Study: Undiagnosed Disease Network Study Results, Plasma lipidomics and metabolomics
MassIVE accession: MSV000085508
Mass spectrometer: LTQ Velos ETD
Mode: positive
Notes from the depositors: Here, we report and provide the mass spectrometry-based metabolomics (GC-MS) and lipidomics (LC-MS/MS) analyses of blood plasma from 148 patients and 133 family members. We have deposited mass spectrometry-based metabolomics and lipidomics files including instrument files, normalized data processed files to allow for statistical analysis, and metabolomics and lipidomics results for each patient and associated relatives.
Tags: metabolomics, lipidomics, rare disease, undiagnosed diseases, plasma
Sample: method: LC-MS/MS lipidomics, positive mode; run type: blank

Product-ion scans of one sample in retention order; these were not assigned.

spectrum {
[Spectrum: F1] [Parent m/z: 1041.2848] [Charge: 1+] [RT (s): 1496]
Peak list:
149.0453 731
221.0850 907
225.0437 659
239.0948 306
281.0520 853
282.0517 261
285.0105 498
299.0623 731
341.0189 561
342.0183 210
355.0713 999
356.0698 412
357.0699 426
359.0287 442
360.0336 203
361.0275 206
415.0364 246
1024.7515 430
}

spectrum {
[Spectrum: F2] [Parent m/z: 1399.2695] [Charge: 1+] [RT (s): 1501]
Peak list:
1101.0209 78
1175.0417 53
1187.1376 62
1188.1954 96
1189.1555 279
1263.0442 186
1275.2236 90
1276.3799 377
1277.1714 999
1291.3248 110
1293.1440 403
1311.9595 71
1341.7897 61
1351.2107 161
1364.1254 84
1365.2092 304
1381.5682 85
1382.3328 67
}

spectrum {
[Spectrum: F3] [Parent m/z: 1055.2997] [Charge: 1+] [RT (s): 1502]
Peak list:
149.0455 842
221.0855 999
222.0857 203
225.0439 616
239.0960 353
281.0522 839
282.0525 250
283.0494 219
285.0108 414
299.0630 649
300.0634 228
341.0193 527
342.0193 211
355.0716 967
356.0722 453
357.0692 382
359.0300 444
415.0381 272
}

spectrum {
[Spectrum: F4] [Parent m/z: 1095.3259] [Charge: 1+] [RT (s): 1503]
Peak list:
550.5082 312
760.9285 222
822.1649 276
829.8325 244
893.8660 297
950.2418 415
990.1949 227
1008.0936 240
1021.7850 302
1034.1294 232
1036.2578 327
1037.9126 239
1059.3031 251
1060.8093 242
1075.4838 380
1077.9906 999
1079.2917 600
1080.2023 224
}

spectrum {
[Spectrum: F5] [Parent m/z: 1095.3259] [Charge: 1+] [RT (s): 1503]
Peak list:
643.5443 161
742.2030 156
806.6370 165
811.9028 227
880.5486 149
936.9664 219
1009.7709 358
1010.9452 268
1020.9657 157
1035.1833 457
1035.9778 744
1037.2577 357
1051.9918 174
1065.8629 165
1076.2705 370
1077.3533 999
1078.3568 511
1081.2960 210
}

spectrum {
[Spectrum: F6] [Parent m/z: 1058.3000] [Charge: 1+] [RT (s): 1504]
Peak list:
149.0455 927
221.0852 999
222.0859 311
223.0815 340
225.0438 684
281.0521 710
282.0523 410
283.0493 452
285.0107 403
299.0629 581
300.0629 342
301.0602 433
341.0190 411
343.0167 386
355.0715 705
356.0722 530
357.0690 719
359.0305 377
}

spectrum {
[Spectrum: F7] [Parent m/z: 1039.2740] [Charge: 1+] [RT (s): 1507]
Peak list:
421.1266 89
482.5533 85
693.6638 94
740.5402 110
867.0657 88
953.9695 191
954.6749 191
965.1573 88
978.1246 104
979.1208 216
979.9337 165
981.4797 209
986.0518 109
1003.6993 270
1004.8757 155
1021.2357 999
1022.1018 482
1022.7715 121
}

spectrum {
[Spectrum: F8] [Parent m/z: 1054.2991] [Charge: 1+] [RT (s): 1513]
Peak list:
149.0453 747
221.0851 999
222.0858 241
225.0437 521
239.0953 380
281.0518 898
282.0522 269
285.0105 359
299.0631 769
300.0635 314
341.0187 547
342.0187 261
355.0714 943
356.0718 524
359.0294 504
360.0299 308
415.0364 271
416.0393 195
}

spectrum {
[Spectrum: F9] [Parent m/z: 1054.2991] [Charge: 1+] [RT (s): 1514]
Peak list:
147.0657 125
149.0453 539
167.0550 91
207.0338 118
221.0850 772
225.0435 497
239.0958 310
266.9989 129
281.0517 715
285.0102 368
299.0627 662
341.0187 519
344.9772 185
355.0711 999
359.0290 510
400.9864 175
415.0386 369
429.0897 136
}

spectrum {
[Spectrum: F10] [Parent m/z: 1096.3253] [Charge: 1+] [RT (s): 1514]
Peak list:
319.7618 393
454.2643 477
651.3538 480
712.8001 496
841.1412 511
853.5780 999
907.9027 373
980.3949 581
1028.7068 478
1039.2905 565
1051.5641 479
1055.0635 427
1060.0824 507
1061.5846 678
1070.3993 427
1074.9613 605
1079.9974 857
1080.7699 412
}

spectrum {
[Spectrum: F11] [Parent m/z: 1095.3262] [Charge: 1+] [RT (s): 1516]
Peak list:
311.2855 233
768.6806 142
852.8380 201
895.8220 361
972.8447 153
1010.9528 301
1011.7535 389
1034.7086 293
1035.9346 257
1036.8854 308
1038.2419 422
1060.6219 447
1074.9235 260
1076.0176 569
1077.1743 566
1078.1704 910
1078.8990 999
1079.8994 310
}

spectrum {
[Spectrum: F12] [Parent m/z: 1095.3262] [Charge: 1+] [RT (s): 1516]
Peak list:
99.9845 584
134.9198 559
151.1571 840
281.7212 585
303.7384 636
576.6763 710
616.6951 588
655.8173 604
679.1617 789
701.0596 629
736.8754 713
796.0392 612
891.1597 637
919.4255 704
926.6826 626
1000.8265 716
1077.6870 999
1085.4214 729
}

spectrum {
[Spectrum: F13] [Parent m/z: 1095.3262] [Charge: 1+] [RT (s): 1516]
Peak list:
731.8970 133
822.0091 145
839.5146 160
843.3867 182
995.9082 169
1010.0065 213
1010.8395 265
1033.0264 132
1035.1682 349
1036.1138 285
1037.9626 201
1057.2838 188
1059.5586 347
1074.9139 408
1075.9742 397
1077.3037 999
1078.1921 712
1079.0483 171
}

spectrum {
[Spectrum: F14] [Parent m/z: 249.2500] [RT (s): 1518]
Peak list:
118.1287 288
132.1072 999
189.1173 21
191.1159 27
207.2039 23
231.1600 129
}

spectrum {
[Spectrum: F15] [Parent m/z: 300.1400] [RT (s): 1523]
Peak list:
169.1679 51
199.1198 527
200.0554 311
226.2201 65
240.2376 182
241.0581 58
244.2331 52
254.1126 96
255.2081 118
257.2282 53
258.2191 104
259.0913 66
264.0811 86
265.2318 132
272.2308 75
281.3475 76
282.1819 697
283.1924 999
}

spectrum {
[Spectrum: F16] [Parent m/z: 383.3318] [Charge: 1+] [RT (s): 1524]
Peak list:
123.0597 77
137.1118 60
157.1979 104
163.1089 101
209.1453 63
239.2187 71
247.2455 108
253.1603 149
271.1784 70
281.2768 62
295.1442 129
311.3553 82
323.1913 206
325.1936 72
327.1712 250
337.2846 76
347.2855 94
365.3022 999
}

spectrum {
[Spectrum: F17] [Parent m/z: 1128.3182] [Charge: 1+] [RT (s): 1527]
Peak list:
149.0453 865
221.0851 999
222.0858 208
225.0437 722
239.0957 386
281.0519 779
282.0519 250
285.0105 466
299.0627 652
300.0634 241
341.0190 739
342.0198 290
344.9775 210
355.0711 962
356.0721 420
359.0294 680
360.0301 278
415.0375 247
}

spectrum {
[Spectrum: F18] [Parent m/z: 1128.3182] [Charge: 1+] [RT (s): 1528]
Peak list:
147.0660 124
149.0453 684
167.0558 101
207.0330 152
221.0851 888
225.0436 600
239.0956 330
267.0002 198
281.0518 756
285.0104 424
299.0626 626
341.0190 730
344.9777 135
355.0712 999
359.0296 635
400.9863 236
415.0382 285
429.0899 197
}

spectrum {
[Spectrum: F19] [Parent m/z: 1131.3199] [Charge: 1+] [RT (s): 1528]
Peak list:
149.0452 846
221.0850 999
222.0850 273
225.0436 751
239.0954 346
281.0518 735
282.0520 313
285.0102 399
299.0623 595
300.0627 306
341.0191 525
342.0195 358
343.0166 296
355.0711 739
356.0717 533
357.0686 353
359.0294 537
360.0298 307
}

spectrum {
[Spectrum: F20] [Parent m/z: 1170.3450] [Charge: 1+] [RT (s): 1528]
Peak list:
383.8612 85
655.4856 289
695.0273 278
699.9645 500
789.6149 298
812.3682 723
915.8937 429
919.8865 286
994.3699 405
1108.3020 333
1122.9423 101
1126.7227 234
1134.8092 999
1147.9777 417
}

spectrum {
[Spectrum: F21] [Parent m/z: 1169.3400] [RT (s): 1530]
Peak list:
465.3493 338
716.4936 131
883.9996 500
967.1119 222
983.5424 157
1001.0394 999
1048.3464 297
1109.1031 209
1110.0181 976
1118.7805 236
1140.7744 289
1149.6490 522
}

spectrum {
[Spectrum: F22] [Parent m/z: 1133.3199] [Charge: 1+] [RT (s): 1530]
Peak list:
149.0453 999
221.0852 986
222.0856 379
223.0816 350
225.0439 642
239.0955 364
281.0519 670
282.0528 429
283.0490 406
299.0625 445
300.0629 349
343.0163 498
355.0710 527
356.0724 436
357.0683 527
359.0299 407
360.0297 336
361.0278 423
}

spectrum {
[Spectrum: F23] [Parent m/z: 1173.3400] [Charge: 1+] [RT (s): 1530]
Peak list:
851.4250 395
855.6489 541
907.3068 389
1014.2152 999
1128.2406 598
1133.5946 113
1141.5460 449
1160.6322 380
}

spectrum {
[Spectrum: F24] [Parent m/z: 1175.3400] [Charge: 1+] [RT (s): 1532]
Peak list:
267.0370 154
281.2020 999
341.1160 348
342.0894 304
355.1518 508
356.0143 640
415.1557 244
429.2215 470
430.0626 603
655.5200 194
694.5707 156
789.6024 154
1045.9679 202
1090.6858 150
1127.4944 212
1148.7102 210
1149.8842 239
1158.0504 464
}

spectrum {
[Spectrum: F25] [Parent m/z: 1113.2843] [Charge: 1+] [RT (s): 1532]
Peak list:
96.9429 526
126.9648 508
256.7981 565
285.2577 629
293.8099 627
358.8606 719
411.2609 644
443.9555 583
529.1909 608
653.8434 625
703.7587 586
719.7194 689
752.3909 658
795.0792 642
824.9728 670
982.6974 999
}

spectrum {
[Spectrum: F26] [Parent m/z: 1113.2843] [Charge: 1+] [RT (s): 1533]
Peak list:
861.7512 143
946.8203 127
996.2749 158
1026.1580 131
1029.4950 204
1050.8652 157
1052.1223 227
1053.9019 605
1055.4277 158
1057.0088 150
1075.0094 419
1076.0305 410
1076.9255 812
1077.8972 472
1078.9368 193
1095.3158 214
1096.2003 839
1097.0806 999
}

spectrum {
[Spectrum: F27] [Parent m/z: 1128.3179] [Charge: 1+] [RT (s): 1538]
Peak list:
149.0453 731
207.0333 170
221.0853 999
225.0440 656
239.0952 310
281.0521 779
282.0522 232
285.0107 340
299.0627 570
300.0628 186
341.0192 565
342.0199 299
355.0716 883
356.0721 402
359.0296 617
360.0292 227
400.9869 177
415.0381 227
}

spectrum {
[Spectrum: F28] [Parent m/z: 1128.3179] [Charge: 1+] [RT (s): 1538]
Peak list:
147.0660 137
149.0453 642
167.0564 86
207.0334 158
221.0851 887
225.0437 643
239.0954 279
266.9996 173
281.0518 781
285.0105 462
299.0628 602
341.0191 727
344.9775 180
355.0712 999
359.0295 718
400.9861 219
415.0377 304
429.0902 173
}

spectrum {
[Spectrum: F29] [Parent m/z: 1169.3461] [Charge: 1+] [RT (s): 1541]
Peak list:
781.6848 231
913.6498 189
1068.3484 158
1084.4833 283
1092.0677 147
1095.2477 154
1108.1989 198
1109.2031 367
1110.0687 300
1123.2089 278
1124.1185 153
1127.0156 183
1133.1891 263
1134.1406 177
1140.6975 155
1150.9604 999
1151.9972 647
1160.0803 211
}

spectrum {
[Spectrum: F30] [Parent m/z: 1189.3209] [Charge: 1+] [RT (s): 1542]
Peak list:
266.9936 187
281.0361 619
281.9945 246
299.0370 182
340.9938 518
342.0615 208
343.0454 152
355.0633 849
356.0190 393
357.0553 412
429.0863 999
430.0915 501
431.1130 566
503.1253 619
504.1478 299
505.2194 415
1171.7976 208
1172.8811 158
}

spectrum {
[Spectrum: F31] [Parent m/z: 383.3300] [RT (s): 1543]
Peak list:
123.1470 92
137.0550 72
157.1307 107
163.1269 90
183.1518 67
223.1638 58
237.2256 58
239.2675 80
247.2841 140
253.2069 156
257.2536 64
295.2119 133
323.1725 232
325.2206 78
327.1526 226
337.3098 100
347.2355 99
365.3419 999
}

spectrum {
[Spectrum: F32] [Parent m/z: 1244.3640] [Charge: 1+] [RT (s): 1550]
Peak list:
448.2042 492
869.8103 363
943.9886 798
1187.8762 260
1193.1292 122
1216.1825 999
1227.2706 424
1228.1876 484
}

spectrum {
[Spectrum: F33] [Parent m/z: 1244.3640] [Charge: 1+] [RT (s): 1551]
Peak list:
830.7757 367
1070.1401 999
1078.9248 665
1207.0581 577
1212.9640 924
1214.5836 562
1226.1873 499
1227.4022 133
}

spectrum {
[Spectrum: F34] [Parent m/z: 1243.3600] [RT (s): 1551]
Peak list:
746.7226 218
846.9565 91
985.2200 246
1107.3610 228
1111.2225 191
1118.7201 158
1182.5535 288
1190.7250 209
1204.7195 207
1207.5608 131
1208.8422 156
1213.2092 237
1216.4761 130
1225.3929 999
1226.3716 216
1227.0696 314
1236.6509 267
}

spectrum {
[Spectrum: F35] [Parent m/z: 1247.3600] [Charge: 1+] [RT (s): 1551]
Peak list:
570.3116 214
638.9463 407
802.1508 390
1033.8895 308
1085.4200 389
1159.2361 182
1169.9698 622
1183.4777 999
1186.4760 563
1187.1696 910
1188.0104 298
1192.1450 326
1207.8768 414
1211.0420 459
1211.7517 481
1212.6968 538
1214.0658 642
1236.7190 245
}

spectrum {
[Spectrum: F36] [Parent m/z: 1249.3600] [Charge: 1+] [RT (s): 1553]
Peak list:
281.1578 548
299.1842 265
342.0905 499
355.1379 452
429.1813 812
430.1318 583
488.9846 245
503.2722 999
818.5263 326
1067.0184 214
1155.1097 335
1161.1705 226
1167.6738 222
1189.1039 579
1207.6010 207
1213.1187 362
1232.0178 798
1240.5327 223
}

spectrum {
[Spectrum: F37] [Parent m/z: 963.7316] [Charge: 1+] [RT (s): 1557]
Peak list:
291.2372 232
347.2699 153
655.5513 999
927.8274 21
945.8116 271
946.9129 40
}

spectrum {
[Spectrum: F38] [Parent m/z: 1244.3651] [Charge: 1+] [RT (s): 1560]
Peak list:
453.3812 189
613.4544 190
721.3337 240
731.7494 241
875.5670 472
991.0139 196
1003.0346 267
1021.4286 183
1065.2582 287
1179.9576 189
1188.8774 344
1192.2712 481
1201.4362 278
1209.8672 864
1219.8655 205
1220.7201 435
1227.3418 999
1228.0172 185
}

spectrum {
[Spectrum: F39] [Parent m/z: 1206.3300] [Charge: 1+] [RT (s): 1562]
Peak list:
281.1105 312
282.1663 259
283.1484 215
342.0770 231
355.1126 531
356.1176 504
357.1169 427
429.1970 569
430.1652 665
431.1060 999
432.0507 257
433.1028 261
503.1253 195
504.0853 324
505.1130 402
506.1283 300
1188.3816 264
1189.2578 371
}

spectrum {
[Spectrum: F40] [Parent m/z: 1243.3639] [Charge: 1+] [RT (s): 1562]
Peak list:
994.0231 68
1071.2679 52
1111.9915 140
1113.1357 82
1146.1644 55
1159.7788 66
1170.8717 50
1182.3589 67
1184.2393 184
1185.2738 183
1186.1799 82
1200.5626 149
1207.2369 50
1208.7655 61
1214.2976 53
1216.8635 56
1226.0909 999
1227.1458 661
}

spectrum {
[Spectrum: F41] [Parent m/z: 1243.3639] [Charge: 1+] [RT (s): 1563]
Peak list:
301.2280 38
839.6039 41
935.6879 49
945.6687 39
1111.1948 51
1112.1238 40
1158.4135 135
1169.3652 37
1179.2311 45
1180.7155 45
1182.6229 69
1183.3909 51
1197.7733 38
1199.3940 48
1207.2119 126
1208.1013 102
1225.1805 999
1226.1307 911
}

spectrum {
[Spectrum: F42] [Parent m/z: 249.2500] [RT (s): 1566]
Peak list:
118.1036 267
132.1143 999
203.1407 22
231.1172 104
}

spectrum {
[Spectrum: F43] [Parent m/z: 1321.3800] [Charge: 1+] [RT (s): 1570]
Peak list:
696.4430 493
869.4421 842
879.7999 824
930.7535 186
1132.9368 283
1189.2429 498
1206.1346 661
1234.5479 303
1236.1416 503
1257.6703 853
1267.1222 263
1277.8456 668
1280.4697 772
1282.8044 234
1298.5854 999
1304.0909 199
1310.7175 427
1314.1378 353
}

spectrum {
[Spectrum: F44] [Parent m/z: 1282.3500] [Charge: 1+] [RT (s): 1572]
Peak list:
281.0995 508
282.0846 284
283.0904 311
341.0885 251
342.1736 317
355.1798 698
356.0819 419
357.0816 957
358.1382 381
429.1473 401
430.1320 484
431.0389 999
432.1780 624
433.2047 332
505.1772 381
506.1224 392
507.1188 254
1265.4773 309
}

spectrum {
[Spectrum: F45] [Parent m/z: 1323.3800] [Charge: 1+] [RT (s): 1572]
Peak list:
266.9321 446
281.1173 676
341.0626 522
355.0846 999
429.1586 688
489.2120 666
769.5585 376
902.8670 453
1037.1450 572
1048.2906 598
1087.4288 580
1101.5553 505
1203.8914 432
1263.3596 743
1278.6389 589
1280.5588 350
1286.7616 473
1306.0414 904
}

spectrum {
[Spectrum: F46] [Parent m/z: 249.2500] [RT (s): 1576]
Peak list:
118.1424 264
132.1494 999
231.1826 114
}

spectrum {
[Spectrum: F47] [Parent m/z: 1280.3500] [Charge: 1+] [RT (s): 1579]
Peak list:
267.0381 239
281.0864 390
325.0317 255
340.9983 650
343.0134 417
355.0936 999
356.0143 804
357.0499 772
358.0699 330
429.0875 981
430.0267 839
431.0884 694
432.0974 390
503.2386 247
504.1648 554
505.1423 607
506.1530 374
1263.1493 985
}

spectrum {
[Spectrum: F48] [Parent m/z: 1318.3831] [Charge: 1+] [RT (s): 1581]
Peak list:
885.5294 93
1063.7042 100
1194.0425 110
1231.2959 105
1234.7701 107
1236.3622 80
1256.4347 139
1259.0396 257
1259.9580 204
1260.8553 243
1261.8789 262
1271.1422 81
1280.1112 131
1283.4563 156
1290.6483 80
1301.1483 553
1302.1250 250
1318.3972 999
}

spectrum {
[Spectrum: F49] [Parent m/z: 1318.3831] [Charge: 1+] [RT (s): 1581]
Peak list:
935.9812 90
1005.8932 85
1180.1882 87
1182.1771 231
1184.8522 79
1186.1190 174
1230.1771 122
1233.1091 124
1233.8926 100
1243.8126 104
1258.1161 173
1259.8568 82
1272.1654 85
1274.4823 101
1278.5498 111
1291.0582 87
1300.1000 999
1301.1091 529
}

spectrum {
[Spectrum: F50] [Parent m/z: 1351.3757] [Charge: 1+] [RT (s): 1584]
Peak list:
149.0452 915
207.0328 237
221.0850 999
225.0437 974
239.0955 314
266.9994 225
281.0517 925
282.0522 230
285.0104 493
299.0625 778
341.0193 674
342.0185 237
344.9767 225
355.0712 703
356.0711 214
359.0295 590
400.9852 195
415.0378 198
}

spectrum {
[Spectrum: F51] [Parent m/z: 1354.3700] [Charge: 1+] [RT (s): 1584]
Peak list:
149.0454 949
221.0853 999
222.0852 291
225.0439 839
239.0956 374
267.0000 282
281.0520 853
282.0525 375
283.0497 330
285.0101 558
299.0626 702
300.0638 280
301.0598 297
341.0180 446
355.0717 567
356.0722 318
357.0696 338
359.0298 450
}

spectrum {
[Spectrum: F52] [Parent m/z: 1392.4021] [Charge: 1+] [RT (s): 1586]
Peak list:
811.8251 318
1121.3278 476
1203.7905 500
1270.9885 123
1335.8947 619
1338.9181 793
1340.3843 414
1345.2301 660
1346.3209 999
1373.9586 465
1374.6360 343
1384.1591 139
1385.5413 220
}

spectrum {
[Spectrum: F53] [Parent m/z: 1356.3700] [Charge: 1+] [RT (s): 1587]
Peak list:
281.0769 234
341.0425 355
343.1107 365
355.0681 791
356.0883 592
357.0800 955
358.0630 500
359.0761 294
429.1373 649
430.1357 748
431.1255 999
432.1367 633
433.1472 374
504.2387 289
505.2072 572
506.1168 399
507.1459 362
1339.4156 216
}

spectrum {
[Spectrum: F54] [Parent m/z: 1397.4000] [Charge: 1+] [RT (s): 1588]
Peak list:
355.0640 344
356.0844 391
429.2072 999
430.1947 359
503.2439 394
1091.2057 235
1145.0348 241
1145.9415 306
1169.9050 254
1283.9177 398
1339.5846 264
1350.2399 235
1359.8350 446
1360.8267 251
1361.7594 976
1373.4844 234
1378.9620 299
1379.8931 460
}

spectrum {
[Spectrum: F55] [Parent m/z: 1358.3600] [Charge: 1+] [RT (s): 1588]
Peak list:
355.1852 479
356.1261 468
357.2755 807
358.1470 654
359.0889 400
430.0778 537
431.1014 999
432.0793 855
433.1647 900
1341.3369 497
}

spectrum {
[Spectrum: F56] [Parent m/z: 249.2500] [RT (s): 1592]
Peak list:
118.1054 285
132.1640 999
231.1242 100
}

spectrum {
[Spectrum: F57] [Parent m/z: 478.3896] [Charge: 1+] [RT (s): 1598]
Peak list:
347.3086 47
391.3929 56
415.3527 50
418.2711 150
419.1891 138
420.0578 69
421.1690 84
433.3698 87
434.2992 48
435.4048 86
437.3125 65
442.2935 99
443.3639 229
459.5140 146
460.3862 631
461.3947 722
469.7101 68
478.3944 999
}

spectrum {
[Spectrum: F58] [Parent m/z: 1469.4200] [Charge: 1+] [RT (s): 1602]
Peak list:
419.2690 745
1380.2280 999
1401.7262 189
1402.7321 573
}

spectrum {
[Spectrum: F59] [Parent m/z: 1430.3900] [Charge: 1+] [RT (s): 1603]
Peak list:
126.9740 711
139.0661 626
198.8953 697
225.0417 885
238.7905 763
299.0620 999
343.0212 774
355.0712 855
435.3322 680
553.2394 671
620.4608 735
633.2415 680
669.3388 668
792.2784 848
833.2656 756
844.0012 668
861.1887 841
873.1159 664
}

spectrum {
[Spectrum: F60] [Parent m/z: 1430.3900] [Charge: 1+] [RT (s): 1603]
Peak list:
327.0014 367
341.0354 433
342.9568 449
355.1369 657
356.1870 412
357.0986 715
358.1342 300
429.0576 605
430.1003 711
431.1272 999
432.0961 649
433.2080 357
503.1419 284
504.1562 457
505.2153 385
506.2379 300
507.2625 409
1413.1967 283
}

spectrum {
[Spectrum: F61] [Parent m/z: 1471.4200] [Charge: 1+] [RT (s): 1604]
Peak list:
619.5450 607
1045.6031 342
1197.2665 368
1216.1869 610
1249.3829 514
1326.3813 641
1383.6836 877
1408.0278 617
1408.8654 376
1411.1395 595
1416.2262 312
1417.7830 274
1422.3556 879
1425.2262 747
1427.0969 999
1445.4487 330
1450.6244 250
1452.7323 519
}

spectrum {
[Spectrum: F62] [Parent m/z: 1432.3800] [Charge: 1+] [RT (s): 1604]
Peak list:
355.2204 993
357.0311 999
358.1214 837
359.1039 443
429.0815 449
430.1439 757
431.2084 909
432.1625 998
433.0758 643
505.2030 706
507.1085 677
}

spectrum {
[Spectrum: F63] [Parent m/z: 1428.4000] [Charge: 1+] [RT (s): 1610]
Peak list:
324.9893 183
325.9341 164
341.0969 281
341.9926 204
342.9936 282
355.0821 999
356.1699 660
357.1542 537
429.0782 877
430.1420 687
431.1086 876
432.1264 290
503.1476 273
504.1704 234
505.1040 402
507.1749 182
1394.6654 164
1410.4672 190
}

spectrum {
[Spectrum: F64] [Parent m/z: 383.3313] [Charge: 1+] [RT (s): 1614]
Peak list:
109.1476 57
157.1242 93
211.1906 54
239.2845 63
247.2592 119
251.1528 56
253.1732 111
271.0882 62
295.1773 102
309.2567 56
323.1851 201
325.2032 77
327.0889 317
337.2571 79
341.2621 64
347.2036 84
365.3347 999
366.2699 65
}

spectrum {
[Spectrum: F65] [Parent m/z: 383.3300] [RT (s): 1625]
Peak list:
123.1557 10
157.1740 17
163.0878 21
239.2737 13
247.2014 22
253.1698 23
271.1401 14
295.1331 23
309.1275 13
323.2025 38
325.1322 12
327.0430 49
337.1622 11
347.2065 13
355.3259 13
365.2646 159
366.3679 14
383.3335 999
}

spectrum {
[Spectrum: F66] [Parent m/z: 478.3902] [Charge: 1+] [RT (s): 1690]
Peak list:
377.2899 65
391.3469 73
393.2928 172
415.4517 83
417.4283 90
418.2910 199
419.3489 254
420.3179 140
421.3005 216
433.3316 68
434.4395 96
436.2721 81
442.4581 154
443.3696 202
459.4376 234
460.3611 690
461.2869 999
469.6574 105
}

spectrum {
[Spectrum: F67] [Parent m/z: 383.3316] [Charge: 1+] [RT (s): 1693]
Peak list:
123.1448 59
137.1568 84
157.1592 101
163.1422 106
209.1274 57
239.1710 74
247.2381 123
253.1813 145
271.2706 58
295.2219 66
309.2835 65
323.2230 209
325.2688 79
327.1990 223
339.2780 59
355.4262 79
365.2999 999
366.2032 94
}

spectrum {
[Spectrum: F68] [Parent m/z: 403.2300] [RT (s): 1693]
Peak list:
283.2640 999
284.2675 194
384.2292 102
385.2330 34
}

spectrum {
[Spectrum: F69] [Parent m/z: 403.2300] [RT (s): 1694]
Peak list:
269.1922 21
273.1633 26
283.3129 999
284.3051 282
329.1514 474
343.1880 50
345.1675 32
359.3063 27
361.2320 55
367.2728 37
384.3539 89
385.3018 237
386.2850 51
}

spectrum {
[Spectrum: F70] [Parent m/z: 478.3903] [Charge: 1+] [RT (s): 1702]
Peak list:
251.2081 64
347.2632 93
348.3275 64
365.1592 64
377.3041 65
393.2108 192
418.1992 374
419.1884 276
420.2698 224
421.2998 267
432.8134 67
434.0087 135
435.3136 112
442.4518 135
443.3532 336
460.3966 852
461.2886 999
470.0411 70
}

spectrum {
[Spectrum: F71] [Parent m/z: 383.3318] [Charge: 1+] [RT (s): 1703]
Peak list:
123.1653 62
157.1282 109
163.1598 85
193.2418 54
211.2027 59
213.1826 55
225.2445 52
239.1238 67
253.0922 193
269.2217 52
295.1548 101
309.2841 53
323.2273 248
325.2079 88
327.1100 205
337.2096 65
365.3324 999
366.3439 56
}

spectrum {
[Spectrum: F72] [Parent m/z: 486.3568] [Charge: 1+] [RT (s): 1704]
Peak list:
112.0287 330
157.1529 371
177.8873 393
187.8961 374
237.1169 341
278.1497 496
283.2643 999
380.7890 397
403.8753 366
465.7148 349
}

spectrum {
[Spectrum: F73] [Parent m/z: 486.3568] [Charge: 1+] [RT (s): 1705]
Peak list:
291.8593 45
311.3218 42
356.2783 43
399.3060 999
401.1356 90
423.1523 36
425.5142 48
426.2209 174
427.3258 42
428.3002 126
440.4219 45
441.4077 37
450.4113 69
451.2881 105
467.5106 82
468.3294 331
469.4029 546
477.4383 57
}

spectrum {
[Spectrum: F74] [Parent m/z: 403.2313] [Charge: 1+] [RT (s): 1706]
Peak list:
283.2641 999
284.2675 247
384.2294 97
385.2325 34
}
